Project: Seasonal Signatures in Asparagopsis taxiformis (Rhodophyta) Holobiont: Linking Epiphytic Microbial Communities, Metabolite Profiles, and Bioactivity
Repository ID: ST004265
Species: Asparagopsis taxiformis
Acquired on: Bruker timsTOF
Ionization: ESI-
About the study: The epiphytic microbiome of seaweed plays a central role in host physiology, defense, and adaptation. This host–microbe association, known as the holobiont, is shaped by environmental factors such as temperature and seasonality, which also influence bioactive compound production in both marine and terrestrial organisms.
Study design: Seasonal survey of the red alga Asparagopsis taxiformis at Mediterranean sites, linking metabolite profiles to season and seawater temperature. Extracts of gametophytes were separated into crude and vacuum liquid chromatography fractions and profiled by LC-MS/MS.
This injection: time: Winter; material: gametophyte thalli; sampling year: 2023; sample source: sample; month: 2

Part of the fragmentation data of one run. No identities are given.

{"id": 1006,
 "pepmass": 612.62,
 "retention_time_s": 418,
 "mass_to_charge": [126.90, 192.88, 240.74, 248.76, 250.76, 252.75, 283.81, 283.82, 285.81, 287.81, 298.84, 300.84, 302.83, 338.82, 378.75, 379.75, 380.75, 444.64, 486.35, 538.57, 538.58],
 "ab": [42, 12, 12, 24, 96, 59, 16, 31, 45, 26, 52, 100, 29, 15, 32, 14, 29, 16, 14, 12, 12]}

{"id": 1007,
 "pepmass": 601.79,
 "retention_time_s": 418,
 "mass_to_charge": [126.91, 252.75, 254.75, 254.83, 287.80],
 "ab": [85, 100, 85, 46, 56]}

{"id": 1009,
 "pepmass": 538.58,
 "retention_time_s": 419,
 "mass_to_charge": [164.92, 170.84],
 "ab": [63, 100]}

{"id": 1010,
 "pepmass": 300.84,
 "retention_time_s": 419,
 "mass_to_charge": [200.95],
 "ab": [100]}

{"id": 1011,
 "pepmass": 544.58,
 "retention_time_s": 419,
 "mass_to_charge": [172.85, 174.84, 216.83, 337.99],
 "ab": [56, 62, 100, 51]}

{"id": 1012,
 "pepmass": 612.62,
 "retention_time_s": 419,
 "mass_to_charge": [126.91, 174.92, 238.76, 240.83, 248.75, 250.75, 252.75, 283.82, 285.81, 296.82, 298.84, 300.84, 302.83, 378.75, 380.74],
 "ab": [9, 10, 10, 20, 10, 23, 33, 13, 46, 13, 45, 100, 17, 12, 10]}

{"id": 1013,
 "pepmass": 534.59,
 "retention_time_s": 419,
 "mass_to_charge": [126.91],
 "ab": [100]}

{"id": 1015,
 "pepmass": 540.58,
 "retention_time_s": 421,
 "mass_to_charge": [126.90, 164.92, 170.85, 172.84, 201.12, 445.19],
 "ab": [100, 70, 70, 69, 58, 62]}

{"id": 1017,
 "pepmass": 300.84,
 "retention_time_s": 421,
 "mass_to_charge": [224.07],
 "ab": [100]}

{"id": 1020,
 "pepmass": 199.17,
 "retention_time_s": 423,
 "mass_to_charge": [199.17],
 "ab": [100]}

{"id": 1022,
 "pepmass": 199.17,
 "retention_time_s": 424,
 "mass_to_charge": [199.17],
 "ab": [100]}

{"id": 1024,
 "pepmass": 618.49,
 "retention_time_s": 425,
 "mass_to_charge": [126.91, 302.84],
 "ab": [100, 81]}

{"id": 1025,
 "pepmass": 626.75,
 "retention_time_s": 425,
 "mass_to_charge": [126.90, 240.83, 280.83, 282.82, 352.83, 354.83, 356.83, 358.75, 359.74, 360.69, 360.76, 361.75, 362.75, 364.75, 366.83, 519.50],
 "ab": [15, 8, 11, 8, 8, 22, 8, 25, 24, 8, 68, 28, 100, 12, 10, 8]}

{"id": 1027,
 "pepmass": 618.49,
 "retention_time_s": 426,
 "mass_to_charge": [126.91, 293.88, 302.83],
 "ab": [100, 39, 35]}

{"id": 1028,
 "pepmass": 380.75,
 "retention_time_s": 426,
 "mass_to_charge": [170.84, 214.84],
 "ab": [100, 32]}

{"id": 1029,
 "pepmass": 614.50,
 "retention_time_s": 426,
 "mass_to_charge": [126.90, 250.74, 300.83, 300.84],
 "ab": [97, 83, 73, 100]}

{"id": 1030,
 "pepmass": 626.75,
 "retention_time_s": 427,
 "mass_to_charge": [126.91, 279.82, 354.83, 356.83, 359.75, 360.53, 360.75, 361.74, 361.75, 362.76, 364.75],
 "ab": [14, 12, 22, 13, 30, 12, 83, 56, 14, 100, 25]}

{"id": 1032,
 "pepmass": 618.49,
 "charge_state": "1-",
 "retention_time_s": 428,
 "mass_to_charge": [126.90, 190.88, 252.75],
 "ab": [43, 84, 100]}

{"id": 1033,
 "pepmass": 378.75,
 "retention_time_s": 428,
 "mass_to_charge": [294.90],
 "ab": [100]}

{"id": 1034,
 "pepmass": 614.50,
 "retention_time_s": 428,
 "mass_to_charge": [126.91, 190.88, 192.88, 252.75, 300.83],
 "ab": [100, 94, 80, 54, 90]}

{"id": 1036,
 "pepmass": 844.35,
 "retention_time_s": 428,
 "mass_to_charge": [126.91, 216.83, 267.16, 346.76, 348.76, 350.75, 352.75, 370.68, 372.67, 384.76, 386.75, 388.75, 389.76, 390.75, 392.75, 440.68, 442.68, 444.67, 448.79, 472.67, 490.60, 492.59, 494.59, 494.60, 496.59, 522.67, 544.88, 680.50, 682.50],
 "ab": [32, 18, 12, 14, 100, 64, 17, 15, 22, 16, 16, 73, 21, 92, 34, 16, 20, 22, 15, 13, 28, 33, 43, 44, 13, 14, 13, 17, 17]}

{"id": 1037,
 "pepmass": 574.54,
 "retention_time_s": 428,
 "mass_to_charge": [126.91],
 "ab": [100]}

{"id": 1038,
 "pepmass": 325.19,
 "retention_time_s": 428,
 "mass_to_charge": [325.18],
 "ab": [100]}

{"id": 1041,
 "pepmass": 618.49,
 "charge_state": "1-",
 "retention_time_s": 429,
 "mass_to_charge": [126.90, 190.88, 192.88, 250.75, 252.75],
 "ab": [30, 100, 98, 38, 49]}

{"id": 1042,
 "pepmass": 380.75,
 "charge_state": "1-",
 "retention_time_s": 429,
 "mass_to_charge": [170.84, 170.84, 214.84],
 "ab": [98, 85, 100]}

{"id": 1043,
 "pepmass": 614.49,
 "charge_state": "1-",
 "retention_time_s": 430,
 "mass_to_charge": [126.91, 190.88, 192.88, 248.76, 252.75],
 "ab": [75, 100, 36, 75, 29]}

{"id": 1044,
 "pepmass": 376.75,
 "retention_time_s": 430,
 "mass_to_charge": [126.98],
 "ab": [100]}

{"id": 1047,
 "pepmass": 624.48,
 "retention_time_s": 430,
 "mass_to_charge": [124.01, 126.91, 252.75, 254.75, 352.83, 358.75, 359.74, 417.16],
 "ab": [27, 100, 34, 53, 34, 28, 52, 30]}

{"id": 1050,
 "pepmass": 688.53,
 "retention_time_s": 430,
 "mass_to_charge": [190.88, 192.88, 238.75, 248.76, 250.75, 252.75, 252.83, 284.82, 286.82, 318.74, 362.71, 376.75, 378.75, 520.55, 616.49],
 "ab": [100, 40, 4, 20, 31, 11, 6, 12, 7, 5, 4, 14, 8, 4, 5]}

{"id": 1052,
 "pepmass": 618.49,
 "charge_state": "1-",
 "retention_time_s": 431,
 "mass_to_charge": [126.91, 192.88, 250.75, 252.76],
 "ab": [100, 31, 72, 32]}

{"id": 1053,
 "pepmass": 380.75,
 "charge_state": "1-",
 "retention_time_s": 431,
 "mass_to_charge": [170.85, 288.42],
 "ab": [100, 59]}

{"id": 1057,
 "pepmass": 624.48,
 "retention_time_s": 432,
 "mass_to_charge": [126.91, 192.88, 252.75, 254.75, 358.75, 360.76],
 "ab": [76, 79, 73, 41, 61, 100]}

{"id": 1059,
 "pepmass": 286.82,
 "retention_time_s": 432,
 "mass_to_charge": [188.94],
 "ab": [100]}

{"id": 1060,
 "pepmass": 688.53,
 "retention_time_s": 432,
 "mass_to_charge": [126.90, 159.84, 190.88, 192.88, 238.75, 248.76, 250.76, 250.84, 252.83, 283.80, 284.83, 286.82, 318.74, 362.72, 376.75, 378.75, 380.75, 520.55, 522.56, 616.48, 616.49],
 "ab": [11, 3, 100, 31, 5, 23, 42, 8, 3, 4, 6, 7, 4, 4, 17, 11, 4, 8, 4, 5, 3]}

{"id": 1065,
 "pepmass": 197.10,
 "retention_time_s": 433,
 "mass_to_charge": [165.08, 182.07, 183.08, 197.10],
 "ab": [7, 100, 11, 19]}

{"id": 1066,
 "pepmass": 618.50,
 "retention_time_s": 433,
 "mass_to_charge": [126.90, 250.75, 252.75],
 "ab": [69, 100, 70]}

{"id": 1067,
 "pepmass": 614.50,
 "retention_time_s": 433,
 "mass_to_charge": [126.90, 190.88, 192.88, 268.81, 298.84],
 "ab": [95, 100, 62, 89, 78]}

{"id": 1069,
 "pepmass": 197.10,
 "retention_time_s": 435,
 "mass_to_charge": [182.07, 183.08, 197.10],
 "ab": [100, 20, 47]}

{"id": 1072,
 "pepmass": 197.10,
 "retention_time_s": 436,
 "mass_to_charge": [182.07, 183.08, 197.10],
 "ab": [100, 15, 27]}

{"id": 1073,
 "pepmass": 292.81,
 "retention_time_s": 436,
 "mass_to_charge": [188.94, 236.10],
 "ab": [72, 100]}
